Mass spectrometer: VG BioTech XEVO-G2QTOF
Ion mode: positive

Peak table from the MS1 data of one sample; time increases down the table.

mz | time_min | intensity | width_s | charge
129.129 | 8.09 | 2.4e2 | 2 | -
572.446 | 8.09 | 1.3e2 | 2 | -
454.262 | 8.10 | 2.8e2 | 2 | -
282.596 | 8.10 | 2.6e2 | 7 | -
565.347 | 8.10 | 1.8e2 | 5 | -
282.599 | 8.11 | 4.6e2 | 4 | -
527.389 | 8.11 | 2.5e2 | 5 | -
142.120 | 8.11 | 2.4e2 | 5 | -
148.064 | 8.11 | 1.4e2 | 8 | -
523.209 | 8.12 | 4.6e2 | 3 | -
288.125 | 8.15 | 7.6e2 | 6 | -
493.226 | 8.15 | 5.7e2 | 9 | 1
927.568 | 8.15 | 3.9e2 | 5 | -
289.121 | 8.15 | 3.1e2 | 6 | -
492.311 | 8.15 | 2.6e2 | 6 | -
434.239 | 8.15 | 2.0e2 | 10 | -
279.139 | 8.15 | 1.9e2 | 7 | -
942.571 | 8.15 | 1.4e2 | 5 | -
500.322 | 8.17 | 5.0e2 | 7 | 1
539.319 | 8.17 | 2.7e2 | 4 | -
514.319 | 8.19 | 8.9e2 | 8 | 1
391.261 | 8.19 | 6.3e2 | 6 | -
961.485 | 8.19 | 5.7e2 | 4 | -
924.567 | 8.19 | 5.3e2 | 8 | -
452.250 | 8.19 | 2.4e2 | 5 | -
489.217 | 8.19 | 2.2e2 | 6 | -
553.333 | 8.19 | 1.9e2 | 8 | -
274.610 | 8.19 | 1.8e2 | 5 | -
925.540 | 8.19 | 1.6e2 | 7 | -
977.495 | 8.19 | 1.5e2 | 7 | -
469.268 | 8.20 | 8.6e2 | 4 | -
507.225 | 8.20 | 8.4e2 | 6 | -
407.220 | 8.20 | 7.7e2 | 5 | -
307.227 | 8.20 | 4.2e2 | 3 | -
499.328 | 8.20 | 2.9e2 | 5 | -
504.308 | 8.20 | 2.0e2 | 8 | -
272.112 | 8.20 | 1.8e2 | 4 | -
498.231 | 8.20 | 1.7e2 | 4 | -
954.526 | 8.20 | 1.7e2 | 5 | -
131.533 | 8.20 | 1.4e2 | 7 | -
469.259 | 8.22 | 7.1e2 | 8 | -
233.189 | 8.22 | 6.5e2 | 4 | -
469.288 | 8.22 | 3.5e2 | 4 | -
269.187 | 8.22 | 3.3e2 | 5 | -
433.228 | 8.22 | 2.7e2 | 8 | -
401.243 | 8.22 | 1.4e2 | 6 | -
128.950 | 8.22 | 1.4e2 | 10 | -
943.485 | 8.23 | 2.9e2 | 3 | -
922.540 | 8.23 | 2.8e2 | 5 | -
94.045 | 8.23 | 1.3e2 | 9 | -
296.120 | 8.24 | 2.0e2 | 5 | -
297.241 | 8.24 | 1.8e2 | 5 | -
281.245 | 8.24 | 1.8e2 | 5 | -
199.168 | 8.24 | 1.4e2 | 2 | -
112.518 | 8.24 | 1.6e2 | 6 | -
148.056 | 8.24 | 1.4e2 | 4 | -
258.281 | 8.24 | 1.3e2 | 2 | -
483.235 | 8.25 | 2.4e2 | 4 | -
110.018 | 8.25 | 1.9e2 | 6 | -
491.215 | 8.26 | 7.9e2 | 4 | -
399.227 | 8.26 | 2.5e2 | 6 | -
409.229 | 8.26 | 1.7e2 | 5 | -
483.256 | 8.26 | 1.5e2 | 4 | -
285.184 | 8.28 | 7.6e2 | 11 | -
471.299 | 8.28 | 3.5e2 | 9 | -
419.265 | 8.28 | 1.6e2 | 4 | -
922.528 | 8.28 | 1.5e2 | 5 | -
91.504 | 8.28 | 1.4e2 | 6 | -
153.124 | 8.28 | 1.3e2 | 3 | -
149.930 | 8.28 | 1.3e2 | 4 | -
922.554 | 8.29 | 2.9e2 | 5 | 1
469.250 | 8.29 | 1.7e2 | 4 | -
484.312 | 8.29 | 1.4e2 | 3 | -
171.100 | 8.29 | 1.4e2 | 4 | -
293.216 | 8.29 | 1.3e2 | 6 | -
469.260 | 8.29 | 2.4e2 | 3 | -
279.232 | 8.29 | 1.7e2 | 5 | -
111.522 | 8.30 | 2.2e2 | 5 | -
223.989 | 8.30 | 1.5e2 | 2 | -
492.229 | 8.30 | 2.8e2 | 6 | -
156.986 | 8.30 | 2.0e2 | 2 | -
268.174 | 8.30 | 1.9e2 | 14 | -
186.976 | 8.30 | 1.5e2 | 1 | -
514.309 | 8.30 | 1.5e2 | 4 | -
141.983 | 8.30 | 1.3e2 | 5 | -
293.210 | 8.31 | 1.9e2 | 2 | -
285.198 | 8.31 | 1.7e2 | 4 | -
275.611 | 8.31 | 1.3e2 | 3 | -
499.327 | 8.31 | 3.4e2 | 2 | -
498.308 | 8.31 | 2.4e2 | 2 | -
90.503 | 8.31 | 2.2e2 | 5 | -
199.171 | 8.32 | 2.2e2 | 3 | -
147.930 | 8.32 | 2.0e2 | 1 | -
471.290 | 8.32 | 2.1e2 | 2 | -
277.219 | 8.32 | 2.1e2 | 1 | -
102.034 | 8.32 | 1.4e2 | 2 | -
169.083 | 8.33 | 3.7e2 | 2 | -
158.961 | 8.33 | 2.9e2 | 3 | -
437.259 | 8.33 | 2.2e2 | 1 | -
281.247 | 8.33 | 2.1e2 | 2 | -
111.117 | 8.33 | 1.7e2 | 3 | -
251.143 | 8.33 | 1.8e2 | 1 | -
267.171 | 8.34 | 3.6e2 | 2 | -
500.344 | 8.34 | 2.7e2 | 1 | -
153.127 | 8.34 | 1.8e2 | 3 | -
130.047 | 8.34 | 1.8e2 | 3 | -
112.521 | 8.35 | 1.8e2 | 3 | -
163.040 | 8.35 | 1.6e2 | 7 | -
111.522 | 8.35 | 3.1e2 | 2 | -
130.050 | 8.35 | 2.4e2 | 2 | -
184.981 | 8.35 | 2.8e2 | 3 | -
443.306 | 8.35 | 1.4e2 | 2 | -
133.060 | 8.35 | 1.3e2 | 3 | -
111.522 | 8.36 | 3.1e2 | 18 | -
504.293 | 8.36 | 1.6e2 | 2 | -
497.306 | 8.37 | 4.4e2 | 6 | -
90.507 | 8.37 | 3.5e2 | 5 | -
493.227 | 8.37 | 2.7e2 | 3 | -
449.232 | 8.37 | 2.7e2 | 6 | -
515.326 | 8.37 | 2.2e2 | 1 | -
139.991 | 8.37 | 1.8e2 | 3 | -
501.341 | 8.37 | 1.6e2 | 2 | -
91.504 | 8.37 | 1.4e2 | 4 | -
437.270 | 8.37 | 8.9e2 | 4 | -
493.241 | 8.37 | 3.3e2 | 3 | -
443.317 | 8.37 | 3.0e2 | 2 | -
355.279 | 8.37 | 2.5e2 | 2 | -
438.263 | 8.37 | 2.4e2 | 2 | -
525.230 | 8.37 | 1.9e2 | 3 | -
504.321 | 8.37 | 1.7e2 | 2 | -
401.237 | 8.37 | 1.6e2 | 3 | -
497.316 | 8.38 | 6.4e2 | 4 | -
455.281 | 8.38 | 6.1e2 | 2 | 1
419.260 | 8.38 | 2.4e2 | 4 | -
401.255 | 8.38 | 2.1e2 | 2 | -
437.286 | 8.38 | 1.8e2 | 3 | -
309.211 | 8.38 | 1.7e2 | 3 | -
677.387 | 8.38 | 1.4e2 | 2 | -
472.327 | 8.38 | 1.4e2 | 2 | -
163.150 | 8.38 | 1.3e2 | 5 | -
368.148 | 8.38 | 7.8e2 | 3 | -
715.337 | 8.38 | 5.6e2 | 5 | -
358.163 | 8.38 | 2.8e2 | 3 | -
500.350 | 8.38 | 2.1e2 | 4 | -
233.195 | 8.38 | 2.1e2 | 2 | -
261.222 | 8.39 | 8.4e2 | 3 | -
705.336 | 8.39 | 3.5e2 | 1 | 2
706.340 | 8.39 | 3.2e2 | 1 | -
493.248 | 8.39 | 2.3e2 | 3 | -
350.678 | 8.39 | 2.2e2 | 4 | -
325.236 | 8.39 | 4.4e2 | 2 | -
694.394 | 8.39 | 4.0e2 | 5 | -
243.216 | 8.39 | 3.1e2 | 3 | -
705.327 | 8.39 | 2.2e2 | 2 | -
473.309 | 8.39 | 1.2e2 | 2 | -
659.363 | 8.40 | 5.1e2 | 5 | -
500.327 | 8.40 | 2.5e2 | 4 | -
438.279 | 8.40 | 2.2e2 | 3 | -
514.319 | 8.40 | 2.2e2 | 5 | -
716.333 | 8.40 | 2.1e2 | 5 | -
148.062 | 8.40 | 1.8e2 | 2 | -
297.242 | 8.40 | 1.7e2 | 5 | -
525.253 | 8.40 | 1.4e2 | 4 | -
261.216 | 8.40 | 5.9e2 | 5 | -
368.649 | 8.40 | 2.3e2 | 5 | -
336.258 | 8.40 | 1.9e2 | 5 | -
454.259 | 8.40 | 1.6e2 | 1 | -
233.188 | 8.40 | 1.6e2 | 4 | -
525.219 | 8.40 | 1.3e2 | 6 | -
158.964 | 8.41 | 3.3e2 | 2 | -
112.521 | 8.41 | 2.6e2 | 3 | -
140.995 | 8.41 | 1.6e2 | 2 | -
516.327 | 8.42 | 2.4e2 | 4 | -
453.282 | 8.42 | 2.3e2 | 4 | -
190.958 | 8.42 | 1.4e2 | 4 | -
110.020 | 8.44 | 3.8e2 | 3 | -
94.046 | 8.44 | 2.4e2 | 3 | -
102.034 | 8.44 | 2.1e2 | 5 | -
163.037 | 8.44 | 1.9e2 | 5 | -
453.261 | 8.44 | 1.8e2 | 6 | -
91.499 | 8.44 | 1.3e2 | 4 | -
90.505 | 8.45 | 3.1e2 | 4 | -
169.091 | 8.45 | 2.1e2 | 6 | -
121.065 | 8.45 | 1.6e2 | 7 | -
91.507 | 8.45 | 1.4e2 | 4 | -
498.332 | 8.46 | 7.7e2 | 4 | -
418.239 | 8.46 | 4.2e2 | 7 | -
113.017 | 8.46 | 2.4e2 | 14 | -
141.983 | 8.46 | 1.3e2 | 3 | -
335.258 | 8.48 | 8.4e2 | 4 | -
399.231 | 8.48 | 5.4e2 | 4 | -
265.159 | 8.48 | 2.4e2 | 6 | -
281.241 | 8.48 | 1.8e2 | 4 | -
186.983 | 8.48 | 1.5e2 | 7 | -
450.231 | 8.48 | 1.5e2 | 4 | -
922.547 | 8.49 | 4.3e2 | 7 | -
928.525 | 8.49 | 1.3e2 | 5 | -
943.491 | 8.51 | 6.3e2 | 5 | -
447.308 | 8.51 | 1.5e2 | 3 | -
977.491 | 8.51 | 1.3e2 | 5 | -
943.471 | 8.52 | 5.1e2 | 6 | 1
556.268 | 8.52 | 2.9e2 | 6 | -
412.201 | 8.52 | 2.5e2 | 6 | -
484.310 | 8.52 | 2.5e2 | 6 | -
922.522 | 8.52 | 2.1e2 | 4 | -
547.277 | 8.52 | 1.9e2 | 4 | -
945.496 | 8.52 | 1.5e2 | 4 | -
513.747 | 8.52 | 1.4e2 | 5 | -
452.245 | 8.53 | 7.6e2 | 6 | -
270.645 | 8.53 | 3.2e2 | 4 | -
943.445 | 8.53 | 2.0e2 | 7 | -
500.321 | 8.53 | 1.7e2 | 7 | 1
287.625 | 8.55 | 8.5e2 | 6 | -
565.357 | 8.55 | 3.5e2 | 5 | -
471.294 | 8.55 | 3.5e2 | 8 | -
412.217 | 8.55 | 3.0e2 | 7 | -
509.370 | 8.55 | 2.3e2 | 5 | -
169.087 | 8.55 | 2.2e2 | 9 | -
279.236 | 8.55 | 1.8e2 | 6 | -
297.242 | 8.55 | 1.3e2 | 7 | -
527.412 | 8.56 | 2.2e2 | 6 | -
455.274 | 8.59 | 2.0e2 | 8 | -
94.046 | 8.59 | 1.6e2 | 4 | -
483.340 | 8.59 | 1.4e2 | 4 | -
470.275 | 8.59 | 4.3e2 | 7 | -
492.277 | 8.59 | 1.6e2 | 2 | -
509.389 | 8.60 | 2.8e2 | 8 | -
451.252 | 8.60 | 2.2e2 | 3 | -
367.653 | 8.60 | 1.3e2 | 3 | -
353.273 | 8.61 | 7.8e2 | 5 | 1
261.221 | 8.61 | 2.3e2 | 5 | -
133.060 | 8.61 | 1.9e2 | 3 | -
473.367 | 8.61 | 1.8e2 | 2 | -
147.929 | 8.61 | 1.3e2 | 9 | -
279.233 | 8.61 | 3.0e2 | 8 | -
190.956 | 8.61 | 2.1e2 | 2 | -
91.503 | 8.61 | 1.7e2 | 3 | -
367.147 | 8.62 | 2.6e2 | 5 | -
431.308 | 8.62 | 2.0e2 | 6 | -
694.389 | 8.62 | 1.6e2 | 2 | -
130.047 | 8.62 | 1.5e2 | 3 | -
506.313 | 8.62 | 1.8e2 | 3 | -
297.248 | 8.62 | 1.8e2 | 6 | -
431.325 | 8.62 | 1.7e2 | 6 | -
449.325 | 8.63 | 3.3e2 | 6 | -
506.329 | 8.63 | 2.1e2 | 2 | -
453.251 | 8.63 | 1.9e2 | 3 | -
227.205 | 8.63 | 1.6e2 | 2 | -
514.323 | 8.64 | 4.1e2 | 4 | -
500.304 | 8.64 | 1.8e2 | 3 | -
114.017 | 8.64 | 1.6e2 | 1 | -
275.200 | 8.65 | 2.9e2 | 3 | -
113.014 | 8.65 | 1.6e2 | 4 | -
486.279 | 8.65 | 1.6e2 | 3 | -
437.268 | 8.65 | 2.9e2 | 3 | -
158.961 | 8.65 | 2.6e2 | 4 | -
297.243 | 8.65 | 1.8e2 | 2 | -
433.240 | 8.65 | 1.3e2 | 5 | -
153.131 | 8.65 | 1.2e2 | 5 | -
507.213 | 8.66 | 5.6e2 | 3 | 1
514.305 | 8.67 | 4.2e2 | 6 | -
527.413 | 8.67 | 3.5e2 | 6 | -
515.325 | 8.67 | 2.6e2 | 3 | -
455.276 | 8.67 | 5.2e2 | 6 | 1
505.300 | 8.67 | 2.9e2 | 4 | -
437.257 | 8.67 | 2.0e2 | 4 | -
94.045 | 8.67 | 1.6e2 | 3 | -
131.536 | 8.67 | 1.5e2 | 5 | -
509.377 | 8.68 | 2.3e2 | 6 | -
153.125 | 8.68 | 1.8e2 | 5 | -
287.617 | 8.68 | 1.6e2 | 6 | -
509.398 | 8.68 | 1.5e2 | 7 | -
270.652 | 8.68 | 1.5e2 | 6 | -
224.165 | 8.68 | 1.3e2 | 7 | -
472.301 | 8.69 | 1.8e2 | 6 | -
447.309 | 8.69 | 1.8e2 | 5 | -
148.059 | 8.69 | 1.7e2 | 14 | -
482.349 | 8.69 | 1.6e2 | 5 | -
176.093 | 8.69 | 1.4e2 | 4 | -
492.274 | 8.73 | 4.5e2 | 5 | 1
572.443 | 8.73 | 2.6e2 | 6 | -
287.629 | 8.73 | 2.5e2 | 6 | -
147.073 | 8.73 | 1.9e2 | 6 | -
156.990 | 8.73 | 1.6e2 | 5 | -
412.205 | 8.73 | 1.6e2 | 5 | -
160.981 | 8.73 | 1.3e2 | 8 | -
483.329 | 8.73 | 2.3e2 | 5 | -
510.381 | 8.73 | 1.9e2 | 8 | -
158.964 | 8.73 | 1.7e2 | 8 | -
141.984 | 8.73 | 1.7e2 | 7 | -
281.248 | 8.73 | 1.6e2 | 4 | -
565.354 | 8.74 | 2.0e2 | 3 | -
470.266 | 8.74 | 1.3e2 | 2 | -
251.136 | 8.75 | 1.9e2 | 1 | -
523.271 | 8.76 | 3.8e2 | 3 | -
110.018 | 8.76 | 1.8e2 | 4 | -
495.321 | 8.76 | 1.7e2 | 3 | -
116.070 | 8.76 | 1.5e2 | 3 | -
90.504 | 8.76 | 4.2e2 | 16 | -
186.979 | 8.76 | 1.7e2 | 5 | -
510.372 | 8.76 | 1.5e2 | 3 | -
494.324 | 8.77 | 6.1e2 | 5 | -
139.987 | 8.77 | 3.1e2 | 7 | -
455.281 | 8.77 | 4.1e2 | 4 | -
299.231 | 8.77 | 2.9e2 | 2 | -
148.061 | 8.77 | 1.7e2 | 3 | -
297.239 | 8.78 | 2.2e2 | 3 | -
437.268 | 8.78 | 2.9e2 | 2 | -
133.061 | 8.78 | 1.9e2 | 6 | -
111.521 | 8.79 | 4.0e2 | 6 | -
235.205 | 8.79 | 2.0e2 | 2 | -
456.285 | 8.79 | 1.9e2 | 3 | -
125.094 | 8.79 | 1.3e2 | 4 | -
523.265 | 8.80 | 2.5e2 | 3 | -
455.269 | 8.80 | 2.2e2 | 3 | -
493.234 | 8.80 | 1.5e2 | 10 | -
281.223 | 8.80 | 1.3e2 | 3 | -
437.282 | 8.80 | 3.0e2 | 1 | -
293.209 | 8.80 | 1.8e2 | 2 | -
472.293 | 8.80 | 1.4e2 | 3 | -
90.506 | 8.81 | 3.5e2 | 4 | -
163.040 | 8.81 | 2.2e2 | 3 | -
281.245 | 8.81 | 2.1e2 | 2 | -
141.980 | 8.81 | 1.8e2 | 10 | -
186.953 | 8.81 | 1.4e2 | 1 | -
269.190 | 8.81 | 1.3e2 | 2 | -
142.122 | 8.81 | 3.0e2 | 12 | -
500.341 | 8.81 | 1.9e2 | 1 | -
184.985 | 8.81 | 5.2e2 | 7 | -
110.022 | 8.81 | 1.8e2 | 3 | -
532.325 | 8.81 | 1.5e2 | 2 | -
335.199 | 8.81 | 1.5e2 | 1 | -
94.043 | 8.81 | 1.3e2 | 1 | -
523.256 | 8.81 | 1.3e2 | 3 | -
169.086 | 8.82 | 4.2e2 | 3 | -
91.504 | 8.82 | 3.1e2 | 1 | -
94.046 | 8.82 | 1.8e2 | 1 | -
519.334 | 8.82 | 1.6e2 | 1 | -
114.016 | 8.82 | 1.3e2 | 4 | -
113.015 | 8.83 | 2.3e2 | 3 | -
251.140 | 8.83 | 2.2e2 | 2 | -
493.223 | 8.83 | 1.3e2 | 1 | -
131.532 | 8.83 | 1.6e2 | 6 | -
452.249 | 8.83 | 1.5e2 | 1 | -
498.317 | 8.83 | 1.4e2 | 1 | -
158.986 | 8.83 | 1.4e2 | 2 | -
437.274 | 8.83 | 1.3e2 | 2 | -
267.175 | 8.84 | 3.2e2 | 1 | -
451.245 | 8.84 | 3.0e2 | 5 | -
570.435 | 8.84 | 1.3e2 | 2 | -
148.060 | 8.84 | 1.9e2 | 1 | -
112.521 | 8.84 | 1.4e2 | 4 | -
498.325 | 8.85 | 2.0e2 | 5 | -
453.260 | 8.85 | 1.5e2 | 6 | -
435.243 | 8.85 | 1.3e2 | 5 | -
453.249 | 8.85 | 1.8e2 | 4 | -
138.054 | 8.85 | 1.8e2 | 2 | -
451.253 | 8.85 | 5.6e2 | 5 | -
169.083 | 8.85 | 2.4e2 | 2 | -
277.212 | 8.85 | 2.0e2 | 4 | -
295.223 | 8.86 | 3.0e2 | 4 | -
277.217 | 8.86 | 2.3e2 | 3 | -
91.503 | 8.86 | 1.9e2 | 7 | -
275.201 | 8.86 | 1.4e2 | 2 | -
182.983 | 8.86 | 1.3e2 | 4 | -
213.182 | 8.86 | 1.2e2 | 3 | -
90.506 | 8.88 | 6.3e2 | 3 | -
111.519 | 8.88 | 3.5e2 | 9 | -
113.018 | 8.88 | 3.2e2 | 3 | -
281.249 | 8.88 | 1.8e2 | 5 | 1
156.991 | 8.89 | 1.6e2 | 7 | -
451.235 | 8.89 | 1.4e2 | 1 | -
102.034 | 8.90 | 1.4e2 | 9 | -
110.020 | 8.90 | 2.9e2 | 2 | -
111.522 | 8.90 | 3.6e2 | 1 | -
190.956 | 8.90 | 2.1e2 | 2 | -
279.231 | 8.90 | 2.1e2 | 4 | -
148.058 | 8.90 | 1.7e2 | 3 | -
158.960 | 8.91 | 2.5e2 | 9 | -
223.989 | 8.91 | 2.2e2 | 1 | -
140.993 | 8.91 | 1.4e2 | 2 | -
163.040 | 8.91 | 2.0e2 | 5 | -
297.249 | 8.91 | 2.0e2 | 2 | -
131.529 | 8.92 | 1.4e2 | 2 | -
169.086 | 8.92 | 3.0e2 | 8 | -
297.234 | 8.92 | 1.5e2 | 2 | -
142.122 | 8.92 | 2.6e2 | 5 | -
309.184 | 8.92 | 1.8e2 | 3 | -
279.223 | 8.92 | 1.6e2 | 2 | -
327.200 | 8.92 | 1.4e2 | 3 | -
130.051 | 8.93 | 2.0e2 | 1 | -
223.990 | 8.93 | 1.8e2 | 1 | -
186.980 | 8.93 | 3.7e2 | 4 | -
149.932 | 8.93 | 1.6e2 | 1 | -
277.215 | 8.94 | 6.5e2 | 4 | -
140.996 | 8.94 | 1.9e2 | 3 | -
227.200 | 8.94 | 1.5e2 | 2 | -
294.212 | 8.94 | 1.3e2 | 2 | -
278.218 | 8.94 | 2.1e2 | 3 | -
494.322 | 8.95 | 2.6e2 | 1 | -
